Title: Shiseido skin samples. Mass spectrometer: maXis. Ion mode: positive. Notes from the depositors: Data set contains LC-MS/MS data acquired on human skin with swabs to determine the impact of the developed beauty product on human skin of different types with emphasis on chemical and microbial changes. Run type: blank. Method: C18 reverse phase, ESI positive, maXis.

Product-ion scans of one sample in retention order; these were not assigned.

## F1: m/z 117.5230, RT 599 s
85.946  60; 90.951  55; 92.951  97; 94.944  81; 99.948  57; 99.986  73; 100.017  98; 100.065  100; 115.965  42

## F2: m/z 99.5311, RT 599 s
79.002  7; 79.019  35; 80.021  8; 80.995  5; 87.003  22; 88.004  18; 88.023  100; 89.002  7; 89.019  6; 90.008  7; 96.007  6; 97.008  24; 97.028  89; 97.969  5

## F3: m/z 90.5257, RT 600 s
87.502  11; 88.024  100; 90.526  14

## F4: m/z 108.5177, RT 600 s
77.998  10; 87.004  58; 88.024  15; 89.009  26; 89.967  8; 90.946  37; 91.941  16; 92.948  10; 96.009  21; 98.016  100; 106.015  31; 107.016  4
